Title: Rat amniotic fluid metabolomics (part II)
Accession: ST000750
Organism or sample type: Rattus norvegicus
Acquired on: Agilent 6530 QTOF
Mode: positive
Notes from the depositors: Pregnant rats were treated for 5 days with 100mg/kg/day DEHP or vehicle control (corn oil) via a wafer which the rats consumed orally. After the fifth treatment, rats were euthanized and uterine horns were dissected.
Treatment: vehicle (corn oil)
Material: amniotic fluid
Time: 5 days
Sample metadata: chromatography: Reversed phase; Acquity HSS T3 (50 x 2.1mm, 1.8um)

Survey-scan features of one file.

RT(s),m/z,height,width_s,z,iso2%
1409,633.356,8.7e3,4,2,-
1409,152.947,3.9e3,51,-,-
1409,469.380,3.2e3,3,-,-
1409,381.331,2.5e3,5,-,-
1409,425.358,2.5e3,3,-,-
1409,142.030,2.1e3,3,-,-
1409,128.977,1.9e3,4,-,-
1410,144.977,5.7e3,37,-,-
1411,167.064,5.5e3,5,-,-
1411,849.695,4.7e3,29,-,-
1411,135.926,4.6e3,75,-,-
1411,191.021,2.2e3,38,-,-
1411,239.152,2.1e3,6,-,-
1411,378.255,1.2e4,4,2,-
1411,421.333,3.8e3,8,-,-
1411,739.539,2.5e3,3,1,-
1412,717.556,5.8e3,4,1,-
1412,173.962,5.1e3,122,-,-
1412,146.958,3.8e3,104,-,-
1412,455.322,3.2e3,8,1,-
1412,205.988,2.5e3,21,-,-
1412,271.679,2.2e3,4,-,-
1412,687.550,3.6e3,28,1,-
1412,445.368,2.9e3,5,-,-
1412,323.231,2.3e3,6,-,-
1412,170.993,2.1e3,8,-,-
1412,178.951,2.0e3,7,-,-
1413,185.989,7.1e3,104,-,-
1414,425.337,7.0e3,3,1,-
1414,424.314,3.2e3,4,-,-
1414,701.687,3.0e3,3,-,-
1414,189.654,2.6e3,3,2,-
1414,319.200,2.3e3,11,-,-
1415,210.168,4.1e3,4,-,-
1415,453.330,3.5e3,2,1,38
1415,351.253,3.4e3,6,1,-
1415,214.985,2.7e3,66,-,-
1415,531.817,2.6e3,3,-,-
1416,147.954,5.7e3,92,-,-
1416,304.941,2.5e3,9,-,-
1416,675.545,9.6e3,3,1,-
1416,697.533,4.2e3,3,1,-
1416,295.197,3.1e3,11,-,-
1416,601.528,2.0e3,2,1,-
1417,206.133,3.9e3,4,-,-
1417,128.978,2.1e3,9,-,-
1417,133.970,2.1e3,6,-,-
1417,202.997,2.0e3,12,-,-
1417,174.957,1.1e4,104,-,-
1417,178.949,2.2e3,7,-,-
1418,393.754,3.0e3,6,2,-
1418,373.312,2.3e3,2,-,-
1418,366.374,1.1e4,3,-,-
1418,127.980,6.7e3,32,-,-
1418,182.972,4.7e3,21,-,-
1418,437.361,3.7e3,5,1,-
1418,202.664,2.8e3,3,-,-
1418,142.030,2.0e3,5,-,-
1419,127.957,9.5e3,57,-,-
1419,740.569,2.3e3,4,1,-
1419,176.953,7.7e3,88,-,-
1419,678.504,4.2e3,5,1,-
1420,700.489,3.3e3,5,-,-
1420,272.945,2.8e3,23,-,-
1420,323.708,2.1e3,4,-,-
1420,358.731,6.9e3,4,2,-
1420,323.226,2.2e3,4,-,-
1420,128.982,2.2e3,3,-,-
1421,98.962,6.3e3,105,-,-
1421,611.408,5.3e3,4,1,-
1421,100.962,2.7e3,32,-,-
1421,385.307,2.8e3,3,-,-
1421,202.996,2.1e3,15,-,-
1421,210.009,1.9e3,63,-,-
1421,170.993,1.9e3,12,-,-
1422,379.245,5.8e3,4,2,-
1422,884.607,3.4e3,4,1,-
1422,450.792,3.0e3,4,2,-
1422,272.948,2.9e3,8,-,-
1422,785.512,2.9e3,4,1,-
1422,418.761,2.8e3,4,2,-
1422,304.943,2.6e3,7,-,-
1423,412.232,4.2e3,5,2,-
1423,305.016,2.7e3,7,-,-
1423,290.931,2.3e3,55,-,-
1424,469.335,1.2e4,6,1,9
1424,406.760,2.4e3,5,-,-
1424,142.991,1.2e4,105,-,-
1424,185.109,5.9e3,22,-,-
1424,930.758,3.3e3,40,-,-
1424,161.971,3.0e3,23,-,-
1424,178.951,2.4e3,22,-,-
1425,407.261,2.1e3,6,-,-
1426,371.740,6.7e3,5,2,-
1426,899.711,2.6e3,33,-,-
1426,128.979,1.9e3,7,-,-
1426,319.205,1.9e3,6,-,-
1426,929.753,5.6e3,34,-,-
1426,139.987,5.1e3,104,-,-
1426,704.525,4.9e3,7,1,16
